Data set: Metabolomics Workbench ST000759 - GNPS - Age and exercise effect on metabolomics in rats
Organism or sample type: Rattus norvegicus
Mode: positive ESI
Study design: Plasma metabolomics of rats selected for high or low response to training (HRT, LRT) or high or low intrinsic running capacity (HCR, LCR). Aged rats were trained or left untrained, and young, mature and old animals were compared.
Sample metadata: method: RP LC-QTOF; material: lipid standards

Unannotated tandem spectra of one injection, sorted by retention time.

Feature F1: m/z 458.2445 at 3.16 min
```
(81.069,1.0)
(88.110,1.2)
(88.115,1.8)
(100.112,1.7)
(100.120,1.9)
(114.091,2.0)
(127.968,1.4)
(145.981,8.5)
(187.992,1.0)
(205.997,10.4)
(322.177,5.3)
(324.187,50.6)
(327.293,28.3)
(338.206,5.6)
(342.201,2.8)
(350.208,2.9)
(380.202,2.2)
(398.217,21.2)
(440.232,15.5)
(458.242,100.0)
```

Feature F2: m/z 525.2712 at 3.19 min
```
(213.005,7.6)
(367.285,9.2)
(391.211,15.4)
(391.229,3.3)
(400.987,2.0)
(405.229,5.0)
(421.014,7.6)
(443.252,3.2)
(465.249,100.0)
(525.266,38.6)
```

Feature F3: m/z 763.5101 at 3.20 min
```
(309.210,19.9)
(365.232,1.2)
(383.244,12.2)
(383.277,0.7)
(401.260,13.3)
(413.262,1.7)
(419.224,15.0)
(475.304,4.2)
(616.425,11.5)
(635.480,5.4)
(635.500,7.8)
(635.515,1.1)
(653.505,19.9)
(689.435,3.4)
(690.453,10.6)
(690.473,5.4)
(703.507,1.7)
(727.539,33.5)
(727.574,1.0)
(763.510,100.0)
```

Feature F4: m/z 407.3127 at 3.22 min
```
(59.067,1.9)
(100.113,2.0)
(127.089,2.3)
(140.955,1.2)
(149.024,2.5)
(155.009,2.3)
(199.062,2.1)
(207.042,2.2)
(223.142,2.3)
(235.178,0.8)
(242.982,2.4)
(280.206,3.4)
(286.916,16.8)
(346.972,1.9)
(347.012,3.8)
(349.181,3.8)
(407.313,100.0)
```

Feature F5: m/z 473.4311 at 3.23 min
```
(88.077,4.7)
(88.113,100.0)
(413.264,16.5)
(473.429,88.2)
```

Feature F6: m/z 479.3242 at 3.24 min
```
(59.063,21.0)
(88.113,100.0)
(89.116,30.9)
(309.206,4.9)
(358.955,2.3)
(419.221,2.8)
(479.325,85.8)
```

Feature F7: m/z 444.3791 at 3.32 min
```
(59.062,34.3)
(83.085,0.9)
(88.115,3.8)
(100.111,2.1)
(102.128,1.6)
(121.067,0.9)
(165.092,2.3)
(175.915,1.4)
(209.125,3.0)
(217.967,1.9)
(299.164,1.8)
(310.213,1.8)
(315.161,0.9)
(315.181,6.7)
(324.227,0.9)
(384.254,2.0)
(399.261,2.9)
(409.268,2.1)
(427.307,7.8)
(427.323,1.1)
(427.378,0.9)
(444.380,100.0)
```

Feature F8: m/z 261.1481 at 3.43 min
```
(59.932,8.3)
(83.000,19.6)
(97.067,15.9)
(98.974,98.0)
(99.978,41.2)
(102.130,5.4)
(138.999,19.0)
(140.958,21.3)
(141.005,34.0)
(141.042,100.0)
(158.997,33.9)
(159.035,33.9)
(159.968,49.8)
(160.038,44.2)
(173.099,14.1)
(180.971,21.7)
(200.942,7.6)
(201.025,50.8)
(201.059,22.9)
(201.093,63.5)
(244.140,33.6)
```

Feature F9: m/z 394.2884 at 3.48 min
```
(88.113,6.7)
(133.087,4.2)
(149.024,47.4)
(150.027,53.6)
(151.028,70.8)
(152.031,28.5)
(167.035,5.4)
(168.036,10.4)
(169.038,8.2)
(170.044,6.8)
(195.121,12.8)
(213.939,5.2)
(229.927,9.4)
(271.973,8.6)
(273.917,6.0)
(281.166,10.8)
(282.171,11.2)
(289.987,6.2)
(352.189,5.3)
(377.253,5.0)
(377.326,21.8)
(394.294,100.0)
```

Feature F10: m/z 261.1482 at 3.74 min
```
(54.989,9.3)
(88.110,7.0)
(98.977,100.0)
(99.977,12.5)
(139.999,19.2)
(140.005,5.9)
(140.962,47.5)
(140.984,11.9)
(141.000,3.0)
(141.009,5.9)
(141.042,50.4)
(159.031,25.2)
(159.976,6.3)
(178.060,6.7)
(198.150,14.1)
(200.998,10.6)
(201.033,7.1)
(201.061,43.4)
(201.096,7.1)
```

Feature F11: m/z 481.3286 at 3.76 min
```
(88.113,5.3)
(89.115,2.9)
(169.026,6.2)
(253.252,3.3)
(271.259,2.6)
(327.289,100.0)
(421.269,10.3)
(463.311,9.2)
(481.325,20.3)
```

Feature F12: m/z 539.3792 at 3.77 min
```
(59.064,17.9)
(105.029,4.9)
(149.020,2.5)
(213.004,1.5)
(223.054,3.0)
(281.060,1.7)
(282.053,0.8)
(372.792,2.9)
(413.265,5.1)
(438.197,2.1)
(453.241,2.1)
(479.057,1.1)
(479.192,4.4)
(479.253,8.3)
(479.277,1.9)
(495.302,23.8)
(522.150,3.5)
(539.378,100.0)
```

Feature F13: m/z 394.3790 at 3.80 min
```
(59.063,100.0)
(71.087,7.7)
(88.113,7.4)
(100.115,6.2)
(114.135,5.4)
(149.024,56.4)
(150.026,66.9)
(151.029,78.4)
(152.032,34.3)
(167.032,10.8)
(168.035,10.5)
(169.038,13.4)
(195.122,12.2)
(213.913,5.1)
(229.929,8.9)
(264.152,4.7)
(271.971,6.4)
(281.161,8.5)
(281.175,5.7)
(282.170,7.5)
(377.330,16.6)
(394.378,90.5)
```

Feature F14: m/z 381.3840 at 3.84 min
```
(88.114,6.8)
(89.118,5.2)
(102.130,7.1)
(103.130,2.9)
(103.137,2.8)
(172.942,8.8)
(200.972,7.0)
(240.988,3.4)
(260.961,41.7)
(261.029,7.1)
(276.992,11.7)
(280.098,7.6)
(280.194,3.7)
(298.169,10.0)
(320.939,6.9)
(321.008,4.9)
(321.073,8.6)
(321.106,3.9)
(336.322,4.0)
(364.312,12.6)
(364.335,3.1)
(381.382,100.0)
```

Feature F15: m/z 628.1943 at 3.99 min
```
(73.048,2.0)
(207.032,7.9)
(223.063,25.5)
(241.075,3.5)
(266.998,20.8)
(281.051,20.2)
(297.082,7.8)
(341.017,18.9)
(355.070,92.8)
(371.101,100.0)
(389.112,2.4)
(429.089,16.8)
(445.120,27.4)
(593.155,8.3)
(611.166,5.0)
(628.193,70.0)
```

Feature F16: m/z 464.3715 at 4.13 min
```
(74.098,57.9)
(88.113,6.0)
(147.067,1.2)
(149.027,4.8)
(171.134,1.5)
(193.014,1.6)
(223.062,1.5)
(223.073,1.8)
(266.989,1.6)
(267.008,4.8)
(281.047,14.4)
(341.022,5.5)
(343.023,1.6)
(355.070,22.1)
(357.073,1.7)
(429.098,5.1)
(431.087,6.1)
(447.113,7.9)
(447.135,2.5)
(464.369,100.0)
```

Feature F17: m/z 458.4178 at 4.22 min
```
(88.113,44.5)
(102.129,2.5)
(132.139,2.4)
(155.032,5.3)
(173.042,9.6)
(174.045,4.8)
(285.166,7.2)
(286.170,7.2)
(315.176,4.9)
(324.227,2.2)
(397.293,11.2)
(398.295,100.0)
(441.318,7.3)
(458.417,46.2)
```

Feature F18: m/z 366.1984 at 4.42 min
```
(88.113,31.2)
(201.045,11.4)
(246.101,2.1)
(279.093,100.0)
(280.888,2.3)
(283.208,4.6)
(303.953,2.4)
(349.289,2.5)
(366.197,18.0)
```

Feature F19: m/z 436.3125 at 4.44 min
```
(71.087,3.1)
(113.133,3.8)
(149.023,83.0)
(167.034,12.8)
(261.145,5.9)
(279.157,14.1)
(372.253,3.9)
(374.274,12.9)
(376.288,100.0)
(391.283,86.4)
(419.308,4.5)
```

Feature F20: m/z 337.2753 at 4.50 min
```
(59.064,43.2)
(84.080,40.2)
(88.116,16.4)
(98.978,21.8)
(100.115,4.4)
(123.094,9.7)
(125.035,4.9)
(155.115,21.8)
(159.001,11.0)
(168.112,11.4)
(194.127,18.3)
(216.946,100.0)
(216.962,12.9)
(221.226,13.0)
(236.138,33.6)
(279.097,58.5)
(303.312,15.3)
(337.278,24.1)
```

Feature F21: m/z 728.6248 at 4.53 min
```
(71.087,2.1)
(113.134,3.1)
(149.023,33.8)
(167.033,13.0)
(261.152,5.3)
(279.159,13.5)
(338.338,2.1)
(391.285,100.0)
(711.507,3.2)
(728.620,6.3)
```

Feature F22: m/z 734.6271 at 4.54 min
```
(173.044,4.7)
(285.166,9.9)
(397.292,100.0)
(672.788,2.1)
(734.619,56.8)
```

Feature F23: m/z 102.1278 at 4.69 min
```
(57.074,0.9)
(58.068,1.5)
(60.048,41.9)
(60.085,33.5)
(74.097,1.4)
(102.130,100.0)
```

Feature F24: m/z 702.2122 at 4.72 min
```
(73.048,1.5)
(147.064,2.3)
(149.044,1.7)
(207.032,5.5)
(221.083,1.5)
(223.062,17.7)
(266.997,17.6)
(281.050,22.8)
(297.082,11.5)
(315.092,3.5)
(341.017,35.2)
(355.069,75.0)
(371.100,68.9)
(429.087,52.9)
(445.118,49.0)
(463.128,2.4)
(503.105,2.4)
(519.138,4.2)
(651.145,2.6)
(667.173,17.5)
(685.186,2.6)
(702.211,100.0)
```

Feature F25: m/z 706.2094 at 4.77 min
```
(283.047,6.7)
(342.021,4.7)
(343.014,10.6)
(345.016,6.6)
(355.068,5.3)
(356.071,6.3)
(357.067,21.5)
(358.067,8.9)
(359.063,12.7)
(371.102,6.7)
(372.104,6.6)
(373.099,17.4)
(374.099,8.8)
(375.097,9.6)
(431.086,13.5)
(432.089,7.6)
(433.086,9.8)
(447.119,12.0)
(448.118,7.4)
(449.115,12.7)
(671.170,10.6)
(706.207,100.0)
```

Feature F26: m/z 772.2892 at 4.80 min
```
(88.113,51.3)
(184.075,1.2)
(221.090,3.3)
(413.258,1.8)
(413.274,9.3)
(414.267,1.8)
(567.454,3.1)
(668.275,4.5)
(737.215,10.4)
(772.286,100.0)
```

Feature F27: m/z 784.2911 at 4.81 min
```
(83.087,1.0)
(100.112,12.9)
(135.062,5.5)
(197.076,1.7)
(460.945,10.2)
(465.044,2.0)
(522.968,7.4)
(537.021,1.3)
(599.030,4.5)
(599.056,1.5)
(611.036,30.5)
(661.051,3.9)
(673.048,8.5)
(673.070,1.0)
(677.075,5.6)
(689.047,1.5)
(689.077,3.6)
(689.103,2.1)
(749.113,3.2)
(767.148,1.5)
(781.787,1.0)
(784.291,100.0)
```

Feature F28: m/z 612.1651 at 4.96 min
```
(207.031,8.1)
(223.063,17.9)
(248.991,3.9)
(265.018,6.4)
(266.995,17.5)
(281.050,94.5)
(297.083,39.4)
(299.059,9.4)
(355.069,100.0)
(371.099,31.5)
(371.129,3.6)
(373.077,3.9)
(456.999,2.8)
(595.134,21.2)
(612.161,93.8)
```

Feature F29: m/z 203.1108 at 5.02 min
```
(60.049,7.8)
(83.000,100.0)
(101.008,63.1)
(102.093,10.8)
(128.955,4.3)
(133.102,4.3)
(142.982,9.0)
(143.020,9.0)
(143.056,86.3)
(161.095,8.0)
(162.010,4.8)
(203.113,46.5)
```

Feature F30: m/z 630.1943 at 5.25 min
```
(73.048,1.5)
(88.111,2.7)
(207.031,7.2)
(223.063,16.7)
(266.999,15.4)
(281.051,18.5)
(297.087,1.8)
(299.075,3.7)
(341.022,6.6)
(355.068,57.3)
(371.101,67.8)
(429.092,4.8)
(445.117,3.8)
(445.138,1.5)
(630.187,100.0)
```
